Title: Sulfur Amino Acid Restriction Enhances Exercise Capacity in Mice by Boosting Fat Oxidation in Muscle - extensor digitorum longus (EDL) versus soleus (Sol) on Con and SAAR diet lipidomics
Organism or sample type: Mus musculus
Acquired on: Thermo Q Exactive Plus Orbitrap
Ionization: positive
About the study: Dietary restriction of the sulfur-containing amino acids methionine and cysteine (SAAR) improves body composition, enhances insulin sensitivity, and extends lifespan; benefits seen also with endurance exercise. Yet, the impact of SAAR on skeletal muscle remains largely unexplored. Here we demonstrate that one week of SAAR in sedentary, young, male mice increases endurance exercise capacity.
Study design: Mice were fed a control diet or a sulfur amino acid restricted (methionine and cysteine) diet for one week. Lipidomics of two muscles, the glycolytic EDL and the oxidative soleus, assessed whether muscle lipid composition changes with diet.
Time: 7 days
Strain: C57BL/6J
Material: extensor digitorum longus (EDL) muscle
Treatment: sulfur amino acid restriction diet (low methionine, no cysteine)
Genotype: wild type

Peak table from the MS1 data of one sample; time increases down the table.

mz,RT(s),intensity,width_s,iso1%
397.307,723,3.0e5,11,-
844.546,723,2.9e5,10,-
389.339,723,2.8e5,12,-
860.541,723,2.7e5,10,-
573.485,723,2.7e5,8,-
587.501,723,2.6e5,11,-
739.595,723,2.5e5,18,57
517.256,723,2.4e5,12,-
379.297,723,2.3e5,8,-
415.356,723,2.3e5,56,-
399.324,723,2.2e5,12,-
419.243,723,2.1e5,45,-
904.510,723,2.1e5,14,90
295.115,723,2.1e5,12,-
507.365,723,2.1e5,7,-
453.370,723,2.0e5,11,-
798.564,723,2.0e5,6,-
339.141,723,2.0e5,11,-
463.355,724,9.2e5,10,33
707.606,724,8.3e5,11,59
465.370,724,7.5e5,10,28
329.243,724,7.2e5,15,20
407.313,724,6.8e5,11,24
359.331,724,6.5e5,52,-
363.286,724,6.2e5,8,-
739.575,724,5.9e5,11,49
850.251,724,5.7e5,10,72
332.292,724,5.2e5,10,-
842.591,724,5.1e5,8,44
266.172,724,4.7e5,11,-
467.205,724,4.6e5,8,-
439.356,724,4.5e5,29,42
433.365,724,4.2e5,11,-
451.354,724,4.2e5,10,-
726.507,724,4.0e5,11,54
864.574,724,3.8e5,7,53
553.390,724,3.7e5,11,-
293.208,724,3.4e5,12,-
512.301,724,3.4e5,18,36
481.365,724,3.3e5,11,-
418.222,724,3.2e5,17,-
435.344,724,3.2e5,11,-
304.261,724,3.0e5,10,-
405.372,724,2.9e5,86,-
361.346,724,2.8e5,52,-
449.338,724,2.8e5,11,-
487.448,724,2.7e5,7,-
465.319,724,2.6e5,7,-
523.073,724,2.5e5,6,-
455.351,724,2.5e5,11,-
477.334,724,2.4e5,10,-
674.288,724,2.4e5,12,-
416.373,724,2.3e5,8,-
403.356,724,2.2e5,59,-
461.339,724,2.2e5,10,-
848.580,724,2.2e5,11,-
309.203,724,2.1e5,10,-
645.543,724,2.0e5,10,-
585.241,725,1.4e6,10,21
499.094,725,1.3e6,8,26
465.466,725,6.3e5,11,30
590.196,725,5.1e5,8,-
385.245,725,5.0e5,8,-
355.299,725,4.8e5,121,26
482.493,725,4.6e5,11,35
377.302,725,4.6e5,11,-
752.522,725,4.1e5,10,43
526.316,725,3.9e5,15,34
570.546,725,3.5e5,14,-
521.076,725,3.5e5,7,-
678.299,725,3.4e5,7,-
463.136,725,3.3e5,10,-
575.501,725,3.3e5,11,-
381.167,725,3.1e5,24,-
697.526,725,3.0e5,6,-
428.373,725,2.9e5,12,-
868.510,725,2.8e5,7,-
605.512,725,2.8e5,10,-
647.571,725,2.1e5,14,-
419.349,725,2.1e5,8,-
478.316,727,1.3e6,17,-
824.544,727,8.4e5,15,-
846.526,727,5.1e5,10,46
447.381,727,4.7e5,11,-
675.544,727,4.6e5,10,37
359.204,727,4.6e5,44,-
441.224,727,3.4e5,63,-
326.342,727,3.3e5,10,-
836.541,727,2.9e5,10,69
541.387,727,2.9e5,8,-
355.321,727,2.9e5,12,-
341.305,727,2.6e5,13,-
774.505,727,2.5e5,7,-
531.272,727,2.5e5,10,-
339.326,727,2.2e5,19,-
500.337,727,2.1e5,17,-
863.555,727,2.1e5,7,-
557.381,727,2.0e5,6,-
365.302,728,6.1e5,14,25
814.559,728,5.8e5,11,52
442.376,728,4.9e5,52,-
718.618,728,3.1e5,18,-
529.459,728,2.1e5,6,-
501.393,728,2.0e5,7,-
783.672,730,8.1e5,24,51
449.435,730,5.5e5,13,30
367.155,730,3.9e5,7,-
552.535,730,3.7e5,35,-
798.691,730,2.6e5,21,-
441.297,730,2.1e5,36,-
802.735,731,9.1e5,32,-
466.462,731,3.5e5,11,33
623.386,731,2.8e5,10,47
660.605,731,2.6e5,17,-
494.493,731,2.4e5,13,-
754.739,732,7.0e5,17,-
676.303,732,3.1e5,8,-
716.229,732,2.4e5,10,53
736.729,734,5.8e5,10,45
724.729,734,5.2e5,10,47
710.713,734,4.7e5,8,47
808.512,734,4.7e5,11,44
825.547,734,4.5e5,17,29
353.305,734,2.9e5,10,-
764.543,735,3.7e5,7,45
458.384,735,2.8e5,11,-
486.358,735,2.4e5,10,-
459.302,735,2.4e5,8,-
608.465,735,2.4e5,10,-
570.473,735,2.2e5,10,-
902.576,735,2.1e5,7,-
488.395,737,7.2e5,10,26
700.489,737,4.4e5,10,49
806.533,737,3.8e5,20,51
354.373,737,3.4e5,10,-
547.509,737,3.1e5,17,-
533.885,737,2.4e5,27,-
465.377,738,4.6e5,44,-
809.543,738,4.2e5,13,46
593.942,738,3.4e5,31,-
702.648,739,1.5e6,10,46
715.646,739,1.1e6,10,49
639.582,739,8.4e5,11,-
597.937,739,5.7e5,24,24
674.619,739,5.6e5,10,45
528.478,739,5.2e5,39,36
739.646,739,3.4e5,11,-
802.703,739,3.3e5,10,50
847.733,739,3.0e5,36,32
461.399,739,2.6e5,10,-
800.522,739,2.6e5,11,56
910.544,739,2.1e5,11,74
441.372,741,1.5e6,58,-
414.411,741,1.0e6,11,23
537.879,741,7.8e5,14,16
465.478,741,7.0e5,8,34
640.586,741,6.0e5,11,28
518.420,741,5.2e5,14,40
540.478,741,4.2e5,35,37
453.477,741,3.9e5,10,28
816.718,741,3.7e5,13,57
750.504,741,3.5e5,14,41
514.462,741,3.5e5,42,39
576.571,741,2.9e5,8,44
666.692,741,2.7e5,8,46
505.352,741,2.6e5,8,-
828.515,741,2.2e5,10,-
413.414,741,2.2e5,11,-
284.294,741,2.0e5,21,-
477.467,742,1.4e6,11,30
439.462,742,4.8e5,8,25
492.404,742,4.3e5,46,29
393.336,742,3.6e5,11,28
610.577,742,3.4e5,17,40
526.519,742,3.4e5,10,38
608.598,742,3.2e5,14,41
550.556,742,2.7e5,15,34
564.571,742,2.4e5,13,-
674.287,742,2.1e5,7,-
463.378,744,9.0e5,10,23
531.475,744,5.1e5,8,25
605.300,744,4.8e5,10,43
509.493,744,4.2e5,11,39
491.482,744,3.4e5,13,38
362.305,744,2.8e5,8,-
498.451,744,2.6e5,18,-
550.483,744,2.2e5,11,-
752.522,745,6.2e5,13,40
648.629,745,2.6e5,17,52
701.560,746,1.6e6,11,38
433.415,746,7.1e5,10,37
524.540,746,4.7e5,11,31
447.430,746,3.2e5,8,-
468.477,746,2.8e5,18,32
489.478,748,1.8e6,8,33
578.587,748,1.1e6,10,39
566.551,748,9.5e5,15,38
552.571,748,9.1e5,10,39
566.587,748,8.8e5,10,38
839.554,748,8.5e5,10,50
